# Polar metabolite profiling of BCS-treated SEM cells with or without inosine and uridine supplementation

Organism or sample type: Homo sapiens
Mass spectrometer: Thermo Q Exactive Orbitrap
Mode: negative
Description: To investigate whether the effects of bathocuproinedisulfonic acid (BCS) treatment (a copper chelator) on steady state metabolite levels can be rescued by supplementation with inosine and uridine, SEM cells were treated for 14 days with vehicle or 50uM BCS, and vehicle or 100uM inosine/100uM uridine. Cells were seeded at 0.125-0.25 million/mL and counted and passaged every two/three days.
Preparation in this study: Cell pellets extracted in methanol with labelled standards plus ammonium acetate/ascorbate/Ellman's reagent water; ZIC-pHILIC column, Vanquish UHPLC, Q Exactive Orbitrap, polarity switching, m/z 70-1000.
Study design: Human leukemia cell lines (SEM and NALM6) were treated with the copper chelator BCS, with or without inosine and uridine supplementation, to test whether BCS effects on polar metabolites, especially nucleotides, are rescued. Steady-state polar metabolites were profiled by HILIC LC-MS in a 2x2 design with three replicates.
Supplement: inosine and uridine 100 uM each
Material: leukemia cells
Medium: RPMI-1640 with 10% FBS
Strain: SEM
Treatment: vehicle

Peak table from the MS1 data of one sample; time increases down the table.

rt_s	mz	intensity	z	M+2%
458	143.036	3.3e5	-	-
458	278.002	3.3e5	-	-
458	269.014	2.8e5	-	-
458	368.088	2.1e5	-	-
458	382.965	2.1e5	-	-
458	179.021	2.0e5	-	-
458	217.031	1.9e5	-	-
458	201.018	1.8e5	-	-
458	335.027	1.8e5	-	-
458	127.041	1.7e5	-	-
458	345.068	1.7e5	-	-
458	329.073	1.7e5	-	-
458	379.088	1.5e5	-	-
458	322.980	1.5e5	-	-
459	235.046	7.8e5	-	-
459	145.027	6.9e5	-	-
459	175.041	5.4e5	-	-
459	201.052	5.3e5	-	-
459	125.026	4.7e5	-	-
459	231.063	3.8e5	-	-
459	144.003	3.6e5	-	-
459	123.063	3.3e5	-	-
459	191.038	2.7e5	-	-
459	293.076	2.4e5	-	-
459	134.896	2.4e5	-	-
459	162.042	2.3e5	-	-
459	586.992	2.3e5	-	-
459	175.003	1.5e5	-	-
460	308.067	1.2e6	1	35
460	369.084	6.8e5	-	-
460	223.000	3.2e5	-	-
460	397.079	1.8e5	-	-
460	267.072	1.4e5	-	-
462	383.064	1.2e6	1	-
462	75.009	5.8e5	-	-
462	333.068	2.0e5	-	-
462	245.007	1.4e5	-	-
462	578.948	1.3e5	-	-
463	155.036	3.4e5	-	-
463	342.076	3.3e5	-	-
463	237.062	3.2e5	-	-
463	363.094	1.4e5	-	-
463	253.057	1.1e5	-	-
464	381.084	3.4e5	-	-
464	382.067	2.7e5	-	-
464	262.065	2.7e5	-	-
464	392.092	1.5e5	-	-
465	174.964	5.5e5	-	-
465	256.949	1.6e5	-	-
465	226.939	1.4e5	-	-
465	159.067	1.1e5	-	-
466	348.062	9.3e5	-	-
466	193.036	1.9e5	-	-
466	469.101	1.3e5	-	-
466	207.052	1.1e5	-	-
467	402.014	2.4e5	-	-
467	272.944	1.7e5	-	-
467	224.941	1.7e5	-	-
467	73.029	1.5e5	-	-
467	381.031	1.0e5	-	-
467	205.161	1.0e5	-	-
468	88.040	3.8e5	-	-
468	346.056	3.6e5	-	-
468	439.090	3.6e5	-	-
468	396.971	2.5e5	-	-
468	270.946	1.4e5	-	-
468	222.765	1.4e5	-	-
468	139.986	1.4e5	-	-
468	96.977	1.2e5	-	-
468	453.088	1.1e5	-	-
468	198.005	1.0e5	-	-
468	361.040	9.7e4	-	-
470	168.014	1.5e6	-	-
470	465.069	2.5e5	-	-
470	212.003	2.2e5	-	-
470	254.951	2.0e5	-	-
470	92.047	1.3e5	-	-
470	115.041	1.1e5	-	-
471	255.992	5.8e5	-	-
471	138.016	1.3e5	-	-
471	229.001	1.0e5	-	-
471	184.992	8.4e4	-	-
471	343.028	8.1e4	-	-
472	419.064	3.4e5	-	-
472	349.042	2.9e5	-	-
472	432.024	2.5e5	-	-
472	395.083	1.5e5	-	-
472	153.020	1.2e5	-	-
472	541.056	1.1e5	-	-
472	450.078	1.1e5	-	-
472	224.764	1.0e5	-	-
472	435.093	9.7e4	-	-
473	362.041	1.4e6	-	-
473	132.869	1.1e6	-	-
473	274.002	1.1e6	-	-
473	334.076	9.3e5	1	-
473	379.068	9.2e5	-	-
473	382.080	9.1e5	-	-
473	245.972	9.0e5	-	-
473	408.059	8.1e5	1	-
473	351.038	7.6e5	-	-
473	134.866	7.6e5	-	-
473	409.043	7.3e5	-	-
473	364.041	7.0e5	-	-
473	232.984	5.8e5	-	-
473	362.054	5.6e5	-	-
473	380.052	5.2e5	-	-
473	383.985	4.7e5	1	-
473	272.089	4.6e5	-	-
473	410.960	4.2e5	-	-
473	168.044	3.6e5	-	-
473	274.057	3.2e5	-	-
473	698.081	3.1e5	1	-
473	378.048	2.7e5	-	-
473	364.069	2.7e5	-	-
473	234.981	2.2e5	-	-
473	216.033	2.2e5	-	-
473	333.027	2.0e5	-	-
473	377.073	2.0e5	-	-
473	576.031	1.6e5	-	-
473	427.054	1.6e5	-	-
473	223.046	1.6e5	-	-
473	408.047	1.5e5	-	-
473	462.078	1.5e5	-	-
473	351.074	1.4e5	-	-
473	178.816	1.4e5	-	-
473	159.031	1.3e5	-	-
473	433.079	1.2e5	-	-
473	128.984	1.2e5	-	-
473	144.032	1.2e5	-	-
473	275.092	1.1e5	-	-
473	363.074	1.1e5	-	-
473	316.036	9.4e4	-	-
473	91.022	8.9e4	-	-
473	418.067	8.6e4	-	-
474	426.937	7.7e5	-	-
474	151.005	7.7e5	-	-
474	229.987	5.1e5	-	-
474	350.975	4.5e5	-	-
474	422.996	2.6e5	-	-
474	295.067	2.6e5	-	-
474	417.048	2.6e5	-	-
474	276.987	2.5e5	-	-
474	394.992	2.4e5	-	-
474	563.949	2.4e5	-	-
474	167.000	2.4e5	-	-
474	460.078	2.1e5	-	-
474	155.994	1.7e5	-	-
474	122.992	1.5e5	-	-
474	572.001	1.1e5	-	-
474	112.005	1.1e5	-	-
474	245.043	9.4e4	-	-
474	112.014	9.2e4	-	-
474	212.974	7.2e4	-	-
475	540.053	7.4e5	-	-
475	335.062	7.3e5	-	-
475	212.076	3.0e5	-	-
475	210.034	2.2e5	-	-
475	95.980	1.8e5	-	-
475	441.089	1.7e5	-	-
475	463.053	1.5e5	-	-
475	167.990	1.4e5	-	-
475	411.078	1.3e5	-	-
475	288.975	1.0e5	-	-
475	114.057	9.1e4	-	-
477	169.015	1.5e6	-	-
477	662.103	1.1e6	1	-
477	317.032	3.8e5	-	-
477	340.060	3.4e5	-	-
477	445.043	3.2e5	-	-
479	201.022	9.0e5	-	-
479	461.074	6.9e5	-	-
479	407.063	3.5e5	-	-
480	429.048	1.1e6	-	-
480	346.047	8.1e5	-	-
480	449.074	7.5e5	-	-
480	127.053	7.5e5	-	-
480	421.062	5.8e5	-	-
480	197.007	5.0e5	-	-
480	523.074	4.8e5	-	-
480	619.098	3.7e5	-	-
480	146.047	3.6e5	-	-
480	374.054	3.3e5	-	-
480	165.021	3.3e5	-	-
481	392.052	9.1e5	-	-
481	838.139	8.4e5	1	-
481	86.000	8.4e5	-	-
481	386.066	7.0e5	-	-
481	369.057	4.1e5	-	-
481	102.020	4.0e5	-	-
482	203.021	8.0e5	-	-
483	363.057	1.0e6	-	-
486	126.005	1.0e6	-	-
486	189.005	8.1e5	-	-
487	234.992	6.9e5	-	-
488	271.004	1.0e6	-	-
489	487.200	1.1e6	-	-
489	154.016	9.8e5	-	-
489	607.938	8.9e5	-	-
490	437.020	1.1e6	-	-
490	375.014	5.2e5	-	-
491	83.014	1.5e6	-	-
491	322.022	1.3e6	-	-
493	501.216	1.3e6	-	-
493	174.781	1.2e6	-	-
493	128.008	6.4e5	-	-
494	175.967	1.1e6	-	-
494	570.998	9.7e5	-	-
494	75.009	7.3e5	-	-
495	73.029	1.2e6	-	-
495	175.270	8.9e5	-	-
496	72.993	7.1e5	-	-
497	175.316	1.1e6	-	-
497	152.990	8.8e5	-	-
497	124.000	8.0e5	-	-
498	117.009	1.1e6	-	-
498	174.734	9.1e5	-	-
500	173.925	1.4e6	-	-
502	211.002	1.4e6	-	-
502	389.013	1.3e6	-	-
502	507.079	6.9e5	-	-
502	350.049	6.7e5	-	-
502	395.064	6.3e5	-	-
504	732.140	7.7e5	-	-
504	161.010	6.8e5	-	-
505	139.005	5.7e5	-	-
506	175.047	1.3e6	-	-
508	358.091	1.5e6	-	-
509	893.225	1.2e6	-	-
509	131.047	1.0e6	-	-
509	152.061	8.3e5	-	-
509	129.040	5.2e5	-	-
510	102.056	9.0e5	-	-
510	245.030	7.1e5	-	-
510	168.044	6.5e5	-	-
510	283.264	5.6e5	-	-
510	78.959	4.5e5	-	-
511	407.063	6.9e5	-	-
511	710.158	5.8e5	-	-
512	247.046	1.1e6	-	-
512	185.987	9.3e5	-	-
512	278.060	8.9e5	-	-
512	249.025	7.0e5	-	-
512	189.005	6.9e5	-	-
512	391.088	6.9e5	-	-
513	390.080	1.0e6	-	-
513	174.994	7.8e5	-	-
513	136.042	5.6e5	-	-
514	80.965	1.4e6	-	-
514	344.060	4.5e5	-	-
514	98.967	2.8e5	-	-
516	305.051	1.5e6	-	-
516	409.099	1.2e6	-	-
516	407.012	8.5e5	-	-
516	573.030	6.8e5	-	-
516	74.025	5.4e5	-	-
516	287.041	4.7e5	-	-
516	295.067	3.4e5	-	-
517	244.059	1.5e6	-	-
517	214.049	1.3e6	-	-
517	396.998	6.8e5	-	-
517	126.021	3.6e5	-	-
517	132.869	3.2e5	-	-
518	104.036	5.5e5	-	-
518	309.019	5.4e5	-	-
518	550.117	4.1e5	-	-
518	116.984	3.5e5	-	-
518	551.069	2.9e5	-	-
518	272.089	2.7e5	-	-
518	390.048	2.6e5	-	-
519	489.069	7.2e5	-	-
519	261.061	6.8e5	-	-
519	451.090	3.4e5	-	-
519	157.125	2.9e5	-	-
520	349.059	3.8e5	-	-
520	165.020	2.5e5	-	-
520	357.027	2.1e5	-	-
520	84.993	1.5e5	-	-
521	686.124	4.7e5	-	-
521	130.016	4.2e5	-	-
521	332.076	3.3e5	-	-
521	168.013	2.7e5	-	-
521	393.036	2.4e5	-	-
521	435.061	1.9e5	-	-
521	528.041	1.6e5	-	-
522	155.994	7.4e5	-	-
522	525.036	4.8e5	-	-
522	392.064	3.8e5	-	-
522	170.010	3.7e5	-	-
522	134.049	2.5e5	-	-
522	429.048	2.3e5	-	-
522	122.987	2.0e5	-	-
522	156.003	1.9e5	-	-
524	261.073	8.7e5	-	-
524	197.008	7.7e5	-	-
524	278.998	6.0e5	-	-
524	460.078	4.8e5	-	-
524	319.048	4.3e5	-	-
524	159.031	2.1e5	-	-
524	151.995	1.9e5	-	-
525	263.041	2.2e5	-	-
525	171.031	1.8e5	-	-
525	199.991	1.7e5	-	-
525	331.031	1.2e5	-	-
526	251.024	5.1e5	-	-
526	523.074	4.2e5	-	-
526	256.236	2.2e5	-	-
526	393.013	2.2e5	-	-
526	137.026	1.8e5	-	-
527	137.042	5.0e5	-	-
527	362.993	2.9e5	-	-
527	171.032	1.9e5	-	-
528	436.081	1.1e6	-	-
528	363.057	6.1e5	-	-
528	437.020	4.3e5	-	-
528	138.987	3.5e5	-	-
528	346.047	3.3e5	-	-
528	215.978	2.6e5	-	-
528	129.040	2.0e5	-	-
529	83.014	6.7e5	-	-
529	122.026	3.6e5	-	-
529	152.036	2.0e5	-	-
529	176.091	1.8e5	-	-
529	360.027	1.5e5	-	-
529	229.987	1.5e5	-	-
529	393.067	1.2e5	-	-
530	174.962	1.5e6	1	-
530	347.041	1.3e6	1	41
530	453.088	5.5e5	-	-
530	335.062	3.9e5	-	-
530	205.036	3.7e5	-	-
530	320.062	2.7e5	-	-
530	479.085	2.4e5	-	-
530	425.085	2.0e5	-	-
530	377.053	1.7e5	-	-
532	71.014	1.0e6	-	-
532	361.022	6.3e5	-	-
532	389.053	3.2e5	-	-
532	477.069	3.2e5	-	-
532	278.002	2.3e5	-	-
532	308.981	2.0e5	-	-
532	390.998	1.7e5	-	-
532	115.041	1.2e5	-	-
533	389.034	4.8e5	-	-
533	178.993	2.3e5	-	-
533	410.102	1.2e5	-	-
533	82.030	9.5e4	-	-
534	175.043	6.7e5	-	-
534	175.091	6.5e5	-	-
534	233.031	1.9e5	-	-
534	320.034	1.9e5	-	-
534	176.137	1.8e5	-	-
534	203.021	1.7e5	-	-
534	122.992	1.5e5	-	-
535	229.036	1.5e5	-	-
535	139.995	1.5e5	-	-
535	374.086	1.1e5	-	-
536	201.022	9.3e5	-	-
536	377.042	6.0e5	-	-
536	175.003	3.3e5	-	-
536	437.083	2.8e5	-	-
536	396.971	2.3e5	-	-
536	234.992	2.0e5	-	-
536	221.031	1.7e5	-	-
536	124.989	1.6e5	-	-
536	329.052	1.5e5	-	-
536	454.091	1.3e5	-	-
536	487.095	1.1e5	-	-
536	143.073	8.8e4	-	-
537	319.031	1.2e6	-	-
537	174.966	9.0e5	-	-
537	495.079	8.0e5	1	-
537	88.988	5.2e5	-	-
537	505.064	3.7e5	-	-
537	311.062	2.9e5	-	-
537	327.033	2.8e5	-	-
537	409.008	2.5e5	-	-
537	494.083	2.5e5	-	-
537	297.883	2.5e5	-	-
537	407.044	2.3e5	-	-
537	207.052	2.2e5	-	-
537	234.026	1.9e5	-	-
537	405.048	1.8e5	-	-
537	502.218	1.7e5	-	-
537	71.012	1.2e5	-	-
537	151.982	8.5e4	-	-
539	249.062	5.7e5	-	-
539	189.041	2.3e5	-	-
539	453.015	2.0e5	-	-
539	194.992	1.3e5	-	-
539	473.185	1.2e5	-	-
539	470.029	1.2e5	-	-
539	156.003	1.1e5	-	-
539	95.014	6.9e4	-	-
539	143.036	6.8e4	-	-
540	187.026	1.7e5	-	-
540	149.047	1.3e5	-	-
540	190.949	1.2e5	-	-
540	323.029	1.2e5	-	-
541	331.048	3.7e5	-	-
